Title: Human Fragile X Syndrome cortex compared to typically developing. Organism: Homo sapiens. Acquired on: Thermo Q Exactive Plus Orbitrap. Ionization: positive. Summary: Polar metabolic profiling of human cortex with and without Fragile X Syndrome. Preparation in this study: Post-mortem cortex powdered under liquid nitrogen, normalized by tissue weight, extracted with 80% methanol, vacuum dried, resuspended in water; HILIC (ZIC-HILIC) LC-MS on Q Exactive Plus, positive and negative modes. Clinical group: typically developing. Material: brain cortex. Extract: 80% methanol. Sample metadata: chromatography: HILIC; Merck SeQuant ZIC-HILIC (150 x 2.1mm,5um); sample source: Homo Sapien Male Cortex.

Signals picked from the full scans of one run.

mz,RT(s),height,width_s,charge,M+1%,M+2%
116.107,265,1.5e5,119,-,-,-
114.038,265,1.1e5,59,-,-,-
238.107,265,8.5e4,32,-,-,-
245.118,265,8.0e4,39,-,-,-
122.024,265,7.1e4,13,-,-,-
163.075,265,6.4e4,90,-,-,-
264.081,265,6.1e4,32,-,-,-
247.117,265,5.4e4,26,-,-,-
271.092,266,5.1e5,23,1,12,-
220.109,266,2.5e5,36,-,-,-
342.156,266,1.1e5,22,-,-,-
284.100,266,8.8e4,26,-,-,-
116.034,266,7.2e4,7,-,-,-
137.059,266,6.4e4,14,-,-,-
220.103,267,1.0e5,39,-,-,-
293.074,267,9.4e4,19,-,-,-
142.123,267,7.3e4,83,-,-,-
220.021,267,7.2e4,22,-,-,-
326.182,267,5.7e4,12,-,-,-
172.112,269,5.4e5,6,-,-,-
183.186,269,3.5e5,12,-,-,-
243.185,269,3.2e5,9,-,-,-
115.087,269,2.5e5,22,-,-,-
280.097,269,2.0e5,6,-,-,-
143.118,269,2.0e5,7,-,-,-
198.128,269,2.0e5,4,-,-,-
159.076,269,1.7e5,7,-,-,-
122.097,269,1.6e5,12,-,-,-
417.376,269,1.5e5,20,-,-,-
99.092,269,1.5e5,13,-,-,-
85.077,269,1.3e5,12,-,-,-
129.048,269,1.2e5,13,-,-,-
165.139,269,1.0e5,19,-,-,-
129.139,269,1.0e5,7,-,-,-
76.040,269,6.0e4,26,-,-,-
247.148,269,5.3e4,19,-,-,-
208.133,269,5.3e4,12,-,-,-
137.065,270,2.4e5,14,-,-,-
203.111,270,2.1e5,36,-,-,-
73.077,270,9.0e4,12,-,-,-
180.129,270,8.8e4,55,-,-,-
172.060,270,7.0e4,22,-,-,-
180.067,270,5.6e4,7,-,-,-
114.091,272,4.8e5,16,-,-,-
289.047,272,3.4e5,10,-,-,-
217.014,272,2.3e5,9,-,-,-
152.057,272,6.4e4,9,-,-,-
372.186,272,6.2e4,10,-,-,-
143.154,272,6.1e4,22,-,-,-
251.200,272,5.0e4,26,-,-,-
114.079,273,4.5e5,7,-,-,-
114.051,273,2.3e5,6,-,-,-
114.026,273,1.5e5,17,-,-,-
352.197,273,7.3e4,26,-,-,-
222.112,273,5.1e4,10,-,-,-
182.165,275,3.2e5,267,-,-,-
333.176,275,3.0e5,20,-,-,-
355.158,275,7.2e4,12,-,-,-
307.077,275,4.0e4,13,-,-,-
178.035,276,8.1e4,27,-,-,-
114.078,278,6.1e5,12,-,-,-
114.106,278,2.7e5,17,-,-,-
157.170,278,2.6e5,48,-,-,-
228.122,278,2.3e5,19,-,-,-
86.072,279,3.1e5,22,-,-,-
249.107,279,1.1e5,13,-,-,-
196.133,279,9.5e4,62,-,-,-
134.118,279,8.3e4,36,-,-,-
109.076,279,7.6e4,33,-,-,-
154.123,280,6.1e5,30,1,13,-
242.158,280,1.5e5,35,-,-,-
411.173,280,7.3e4,13,-,-,-
191.164,280,5.5e4,16,-,-,-
366.151,282,3.0e5,22,-,-,-
339.141,282,8.3e4,14,-,-,-
366.140,282,6.6e4,13,-,-,-
114.076,283,4.0e5,7,-,-,-
171.076,283,3.2e5,30,-,-,-
114.081,283,2.2e5,16,-,-,-
416.212,283,6.4e4,10,-,-,-
325.154,285,4.9e5,22,1,19,-
142.097,285,4.1e5,6,-,-,-
116.073,285,1.8e5,22,-,-,-
159.149,285,1.2e5,79,-,-,-
107.071,285,8.3e4,29,-,-,-
83.086,285,4.5e4,10,-,-,-
120.076,286,4.9e5,12,-,-,-
120.088,286,1.5e5,23,-,-,-
275.075,286,1.4e5,29,-,-,-
193.095,286,1.2e5,26,-,-,-
120.071,286,1.1e5,13,-,-,-
137.096,286,1.0e5,32,-,-,-
148.076,286,8.9e4,14,-,-,-
120.038,286,7.2e4,12,-,-,-
263.168,286,6.1e4,9,-,-,-
185.165,286,4.9e4,10,-,-,-
210.050,288,4.4e5,23,-,-,-
114.053,288,4.3e5,23,-,-,-
120.084,288,4.2e5,14,-,-,-
166.092,288,3.5e5,20,-,-,-
120.093,288,1.6e5,6,-,-,-
200.092,288,1.5e5,43,-,-,-
226.082,288,1.5e5,22,-,-,-
166.107,288,1.3e5,20,-,-,-
192.087,288,1.2e5,23,-,-,-
365.181,288,9.5e4,19,-,-,-
449.009,288,9.3e4,19,-,-,-
181.053,288,7.3e4,10,-,-,-
257.149,288,6.9e4,17,-,-,-
92.037,289,5.0e5,301,-,-,-
132.065,289,3.4e5,39,-,-,-
183.186,289,3.3e5,10,-,-,-
243.185,289,2.9e5,14,-,-,-
211.105,289,2.5e5,17,-,-,-
190.086,289,2.3e5,14,-,-,-
197.090,289,2.2e5,17,-,-,-
119.073,289,1.9e5,16,-,-,-
144.081,289,1.8e5,17,-,-,-
77.039,289,1.6e5,14,-,-,-
192.102,289,1.4e5,17,-,-,-
165.139,289,1.0e5,22,-,-,-
404.217,289,1.0e5,12,-,-,-
79.055,289,9.8e4,24,-,-,-
284.100,289,9.2e4,19,-,-,-
161.096,289,8.8e4,19,-,-,-
219.174,289,6.6e4,14,-,-,-
268.126,290,3.2e5,16,-,-,-
267.058,290,3.0e5,12,-,-,-
93.070,290,2.8e5,17,-,-,-
102.047,290,1.8e5,14,-,-,-
454.119,290,1.6e5,20,-,-,-
105.070,290,1.3e5,30,-,-,-
121.065,290,1.2e5,22,-,-,-
134.081,290,1.1e5,19,-,-,-
236.073,290,1.0e5,19,-,-,-
169.133,290,9.4e4,22,-,-,-
417.376,290,7.1e4,13,-,-,-
226.024,290,6.9e4,20,-,-,-
107.049,292,6.0e5,20,-,-,-
121.078,292,2.6e5,12,-,-,-
167.083,292,2.6e5,16,-,-,-
277.127,292,8.8e4,24,-,-,-
232.190,292,8.6e4,6,-,-,-
215.094,292,8.6e4,9,-,-,-
126.091,292,8.3e4,10,-,-,-
244.063,292,7.6e4,13,-,-,-
133.101,292,7.5e4,7,-,-,-
312.191,292,6.5e4,9,-,-,-
212.212,292,6.4e4,10,-,-,-
597.202,292,5.3e4,12,-,-,-
166.096,293,1.7e5,13,-,-,-
120.095,293,1.3e5,16,-,-,-
283.128,293,9.0e4,14,-,-,-
108.081,293,6.7e4,13,-,-,-
120.076,295,4.7e5,16,-,-,-
146.081,295,2.5e5,46,-,-,-
235.080,295,1.7e5,22,-,-,-
112.112,295,1.4e5,22,-,-,-
214.099,295,1.3e5,13,-,-,-
245.077,295,1.3e5,30,-,-,-
536.394,295,9.5e4,10,-,-,-
213.094,295,9.5e4,76,-,-,-
454.754,295,9.1e4,12,-,-,-
383.217,295,8.4e4,19,-,-,-
232.118,295,4.4e4,11,-,-,-
172.112,296,6.1e5,7,-,-,-
217.014,296,5.2e5,12,-,-,-
119.086,296,5.0e5,9,-,-,-
97.076,296,4.4e5,27,-,-,-
137.107,296,4.2e5,13,-,-,-
108.045,296,3.6e5,16,-,-,-
298.114,296,3.0e5,23,-,-,-
156.042,296,3.0e5,14,-,-,-
250.104,296,2.9e5,16,-,-,-
90.092,296,2.8e5,7,-,-,-
94.066,296,2.8e5,23,-,-,-
73.077,296,2.7e5,10,-,-,-
112.087,296,2.5e5,7,-,-,-
99.092,296,2.4e5,7,-,-,-
127.123,296,2.4e5,11,-,-,-
200.143,296,2.3e5,9,-,-,-
131.064,296,1.9e5,7,-,-,-
85.077,296,1.8e5,7,-,-,-
191.085,296,1.2e5,9,-,-,-
183.095,296,1.1e5,7,-,-,-
82.066,296,1.1e5,27,-,-,-
72.045,296,1.1e5,73,-,-,-
183.149,296,9.1e4,19,-,-,-
277.199,296,8.5e4,20,-,-,-
200.128,298,3.8e5,34,-,-,-
180.032,298,3.3e5,19,-,-,-
283.140,298,3.2e5,36,-,-,-
137.033,298,2.2e5,11,-,-,-
260.070,298,1.1e5,36,-,-,-
213.160,298,1.0e5,21,-,-,-
126.055,298,1.0e5,11,-,-,-
303.166,298,8.4e4,10,-,-,-
141.066,299,6.2e5,30,-,-,-
96.081,299,5.3e5,235,-,-,-
311.146,299,1.8e5,23,-,-,-
239.994,299,1.8e5,10,-,-,-
122.097,299,1.5e5,32,-,-,-
280.162,299,1.1e5,20,-,-,-
101.108,299,9.3e4,23,-,-,-
143.154,299,8.8e4,22,-,-,-
119.086,301,4.5e5,7,-,-,-
137.060,301,4.4e5,23,-,-,-
370.115,301,7.4e4,11,-,-,-
114.055,302,4.7e5,29,-,-,-
126.066,302,3.6e5,14,-,-,-
275.106,302,1.7e5,38,-,-,-
224.114,302,1.3e5,24,-,-,-
245.149,302,7.4e4,16,-,-,-
205.118,303,5.8e5,46,-,-,-
119.090,303,4.3e5,7,-,-,-
129.102,303,3.7e5,19,-,-,-
136.992,303,2.6e5,26,-,-,-
146.027,303,2.5e5,36,-,-,-
138.054,303,1.4e5,13,-,-,-
159.084,303,1.1e5,34,-,-,-
131.118,303,8.6e4,20,-,-,-
316.284,303,8.0e4,27,-,-,-
86.006,303,7.4e4,19,-,-,-
137.056,305,4.7e5,23,-,-,-
139.098,305,1.3e5,11,-,-,-
188.130,305,1.3e5,39,-,-,-
401.250,306,2.6e5,24,-,-,-
144.138,306,1.3e5,17,-,-,-
112.051,308,4.9e5,24,-,-,-
137.058,308,4.6e5,20,-,-,-
137.070,308,1.9e5,18,-,-,-
120.102,308,1.5e5,24,-,-,-
295.140,308,1.1e5,20,-,-,-
142.086,308,1.0e5,26,-,-,-
137.097,309,4.5e5,19,-,-,-
240.109,309,2.2e5,31,-,-,-
196.983,309,1.1e5,14,-,-,-
120.019,311,3.2e5,21,-,-,-
193.088,311,2.5e5,16,-,-,-
136.038,311,1.5e5,16,-,-,-
101.041,311,1.4e5,14,-,-,-
129.048,311,1.4e5,31,-,-,-
211.200,311,1.1e5,139,-,-,-
232.063,311,1.1e5,13,-,-,-
372.186,311,1.1e5,16,-,-,-
88.078,311,9.4e4,9,-,-,-
181.010,312,5.2e5,26,-,-,-
160.025,312,4.1e5,27,-,-,-
94.040,312,4.1e5,23,-,-,-
200.054,312,1.7e5,23,-,-,-
188.176,312,1.6e5,31,-,-,-
252.053,312,9.8e4,23,-,-,-
208.098,313,3.3e5,14,-,-,-
210.114,313,2.6e5,17,-,-,-
311.040,313,1.1e5,26,-,-,-
178.072,313,1.1e5,13,-,-,-
104.107,315,5.9e5,13,-,-,-
192.065,315,1.7e5,16,-,-,-
134.060,315,1.4e5,20,-,-,-
370.115,315,1.2e5,10,-,-,-
152.071,316,6.2e5,26,-,-,-
209.092,316,3.9e5,18,-,-,-
145.105,316,2.9e5,23,-,-,-
137.068,316,2.8e5,23,-,-,-
176.005,316,2.5e5,27,-,-,-
263.168,316,1.5e5,20,-,-,-
296.063,316,1.4e5,20,-,-,-
236.124,316,1.2e5,26,-,-,-
206.122,316,1.1e5,24,-,-,-
245.149,316,6.6e4,23,-,-,-
137.099,318,4.0e5,18,-,-,-
132.096,318,3.5e5,11,-,-,-
177.000,318,3.4e5,30,-,-,-
157.134,318,2.2e5,150,-,-,-
128.107,318,1.0e5,44,-,-,-
117.102,318,9.4e4,103,-,-,-
137.031,319,4.2e5,13,-,-,-
134.106,319,2.6e5,18,-,-,-
243.170,319,1.9e5,27,-,-,-
132.097,320,5.1e5,17,-,-,-
243.185,320,3.3e5,18,-,-,-
183.185,320,2.2e5,7,-,-,-
159.021,320,2.1e5,7,-,-,-
133.099,320,2.0e5,21,-,-,-
148.097,320,1.9e5,31,-,-,-
132.109,320,1.9e5,14,-,-,-
280.162,320,1.7e5,37,-,-,-
137.075,320,1.6e5,28,-,-,-
175.999,320,1.0e5,11,-,-,-
228.134,320,6.5e4,13,-,-,-
295.140,322,1.0e5,13,-,-,-
286.237,322,6.3e4,20,-,-,-
172.112,323,9.3e4,17,-,-,-
140.011,323,7.8e4,14,-,-,-
503.413,323,7.2e4,6,-,-,-
142.086,323,6.4e4,18,-,-,-
246.108,325,3.0e5,30,-,-,-
328.096,325,1.8e5,21,-,-,-
120.090,325,1.4e5,8,-,-,-
204.132,325,1.3e5,10,-,-,-
284.961,325,6.4e4,7,-,-,-
193.122,325,5.9e4,9,-,-,-
150.058,326,5.7e5,6,-,-,-
204.112,326,1.8e5,13,-,-,-
377.117,326,1.3e5,13,-,-,-
132.089,326,9.3e4,7,-,-,-
174.076,328,3.8e5,28,-,-,-
239.102,328,2.2e5,30,-,-,-
502.410,328,1.7e5,41,-,-,-
259.103,328,1.2e5,16,-,-,-
176.066,328,1.1e5,27,-,-,-
83.050,328,6.3e4,20,-,-,-
207.080,328,6.0e4,16,-,-,-
79.042,329,7.5e4,10,-,-,-
186.124,329,6.4e4,9,-,-,-
146.081,329,6.1e4,16,-,-,-
213.160,330,9.8e4,86,-,-,-
170.100,330,5.1e4,7,-,-,-
124.036,332,8.1e4,13,-,-,-
115.095,332,6.9e4,9,-,-,-
242.158,332,6.7e4,20,-,-,-
140.143,332,6.6e4,7,-,-,-
428.275,332,6.4e4,16,-,-,-
121.072,332,5.4e4,10,-,-,-
232.075,332,5.0e4,11,-,-,-
104.107,333,4.2e5,10,-,-,-
76.076,333,4.0e5,23,-,-,-
85.029,333,2.6e5,23,-,-,-
118.073,333,2.5e5,6,-,-,-
145.049,333,2.0e5,19,-,-,-
256.263,333,8.2e4,16,-,-,-
99.092,333,8.1e4,18,-,-,-
152.082,333,7.8e4,21,-,-,-
115.087,333,7.7e4,30,-,-,-
156.150,333,7.6e4,17,-,-,-
443.082,333,6.6e4,14,-,-,-
228.123,333,6.5e4,17,-,-,-
428.112,335,3.1e5,16,-,-,-
136.076,335,1.1e5,41,-,-,-
132.089,335,9.9e4,13,-,-,-
124.112,335,9.0e4,18,-,-,-
185.165,335,8.5e4,24,-,-,-
186.087,335,7.4e4,16,-,-,-
83.086,335,5.6e4,14,-,-,-
124.076,335,4.5e4,7,-,-,-
118.102,336,1.2e5,14,-,-,-
200.049,336,1.2e5,19,-,-,-
178.035,336,8.2e4,18,-,-,-
217.155,336,5.9e4,14,-,-,-
365.207,336,5.7e4,14,-,-,-
502.157,337,2.2e5,31,-,-,-
106.087,337,1.3e5,20,-,-,-
143.154,337,9.8e4,70,-,-,-
180.077,337,9.3e4,14,-,-,-
400.182,337,7.4e4,10,-,-,-
138.102,337,6.7e4,13,-,-,-
273.121,337,6.5e4,7,-,-,-
313.176,337,5.2e4,13,-,-,-
130.086,339,5.6e5,23,1,12,-
257.053,339,2.1e5,21,-,-,-
313.052,339,1.3e5,33,-,-,-
193.155,339,1.2e5,21,-,-,-
118.093,340,4.2e5,19,-,-,-
509.160,340,3.7e5,20,1,29,-
310.059,340,1.7e5,24,-,-,-
210.087,340,1.6e5,19,-,-,-
214.118,340,1.6e5,34,-,-,-
321.202,340,1.2e5,7,-,-,-
292.066,340,9.0e4,34,-,-,-
307.053,340,6.8e4,13,-,-,-
166.097,342,1.9e5,17,-,-,-
152.057,342,1.9e5,19,-,-,-
319.140,342,1.9e5,23,-,-,-
292.048,342,1.8e5,26,-,-,-
87.094,342,1.2e5,36,-,-,-
279.134,342,1.1e5,46,-,-,-
79.042,342,9.9e4,14,-,-,-
254.111,342,8.1e4,40,-,-,-
118.080,343,4.8e5,11,-,-,-
202.071,343,4.6e5,16,-,-,-
110.072,343,3.8e5,30,-,-,-
118.094,343,3.8e5,16,-,-,-
120.081,343,3.2e5,71,-,-,-
232.129,343,1.8e5,48,-,-,-
288.191,343,1.5e5,19,-,-,-
151.057,343,1.5e5,9,-,-,-
264.155,343,1.1e5,14,-,-,-
147.076,343,1.0e5,20,-,-,-
177.135,343,1.0e5,30,-,-,-
118.079,345,4.0e5,16,-,-,-
576.127,345,2.3e5,24,-,-,-
118.045,345,2.1e5,17,-,-,-
173.092,345,1.6e5,11,-,-,-
131.118,345,1.3e5,60,-,-,-
118.070,345,1.2e5,21,-,-,-
215.154,346,6.0e5,9,-,-,-
102.055,346,5.7e5,10,-,-,-
156.042,346,4.8e5,9,-,-,-
257.147,346,4.5e5,13,-,-,-
118.074,346,2.6e5,26,-,-,-
